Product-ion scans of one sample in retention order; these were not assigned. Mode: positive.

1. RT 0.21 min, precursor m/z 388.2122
mzs: [90.9768,216.9508,234.9617,340.8219,84.9599,239.9052,322.8107,232.9283]
intensities: [1000,251,142,76,71,56,41,41]

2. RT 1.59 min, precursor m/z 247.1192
mzs: [247.1192,224.9276,175.0744,206.9171,84.9599,223.9302,201.9333,174.9000,184.9695,124.0872,213.1122,220.9060,242.9371,167.1067,81.0447,95.0860,176.9725,113.0705,225.9276,69.9856,215.0703]
intensities: [1000,293,81,41,31,28,26,24,21,20,20,15,14,14,14,14,14,13,13,13,13]

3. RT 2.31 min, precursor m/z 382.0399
mzs: [341.0132,277.0515,359.0242,295.0620,214.1218,343.0115,279.0488,361.0215,297.0603,360.0264,278.0546,342.0168,382.0406,215.1254,203.0114,296.0648,313.9265,194.8350,330.9998,203.8108,130.1674,115.0798]
intensities: [1000,877,752,611,503,386,335,291,260,199,178,153,96,92,80,77,76,75,70,68,63,62]

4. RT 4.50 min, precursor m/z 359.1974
mzs: [268.0971,286.1077,269.1005,163.0756,314.1390,287.1111,105.0336]
intensities: [1000,417,201,144,106,83,48]

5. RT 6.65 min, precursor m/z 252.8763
mzs: [184.8891,185.8895,87.0442,149.0600,105.0337,163.0753,212.2372,97.0648,115.0756,69.0703,135.1171,60.0450,59.0496,184.9795]
intensities: [1000,141,124,93,75,69,50,50,49,43,42,42,42,40]

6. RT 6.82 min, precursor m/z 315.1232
mzs: [149.0600,105.0337,268.0972,150.0633,80.9481,269.1009]
intensities: [1000,151,131,112,44,41]

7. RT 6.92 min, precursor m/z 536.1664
mzs: [299.0621,149.0450,167.0555,281.0516,300.0620,73.0471,91.0574,344.9774,283.0305,91.8908,239.0957,359.0290,408.6967,284.0303,80.9481,253.8589,110.1064,82.0451,91.8932,252.8571,111.9861,96.1160]
intensities: [1000,339,325,286,227,188,151,104,93,85,72,71,66,64,63,60,57,57,54,54,53,50]

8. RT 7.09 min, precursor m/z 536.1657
mzs: [299.0621,167.0556,149.0451,281.0514,91.0575,300.0623,73.0472,344.9769,239.0952,301.0588,223.0638,225.0432,221.0847,415.0374,282.0516,359.0290,283.0309]
intensities: [1000,435,407,258,245,221,188,97,96,82,69,62,61,60,57,52,51]

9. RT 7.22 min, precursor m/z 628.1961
mzs: [91.0575,355.0704,73.0472,223.0640,285.0097,299.0620,225.0432,356.0709,371.1011,167.0556,359.0284,149.0450,281.0513,224.0641,300.0620,268.9794,91.8905,89.0598,227.0228,242.8667,357.0721,91.8930]
intensities: [1000,967,633,597,460,403,344,283,258,165,136,130,126,120,111,109,101,97,92,77,72,71]

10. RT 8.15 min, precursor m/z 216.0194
mzs: [193.0035,80.9481,195.0016,216.0197,90.9767,194.0069,148.9773]
intensities: [1000,387,327,129,109,65,46]

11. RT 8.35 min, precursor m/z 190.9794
mzs: [128.0195,105.9631,149.9531,123.9646,107.9600,110.0089,121.9664,100.0245,167.9635,151.9499,146.0299,103.9558,146.9805,133.0651,58.0657,123.9718,144.9824]
intensities: [1000,776,293,264,233,208,204,115,99,85,80,58,54,54,45,42,41]

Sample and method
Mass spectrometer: Q Exactive
Study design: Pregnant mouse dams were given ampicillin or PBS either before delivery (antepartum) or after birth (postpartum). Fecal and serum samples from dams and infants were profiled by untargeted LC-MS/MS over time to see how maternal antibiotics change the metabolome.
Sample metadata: method: C18 positive mode DDA Q Exactive; run type: pooled QC
Study: Maternal Infant Mouse Antibiotics
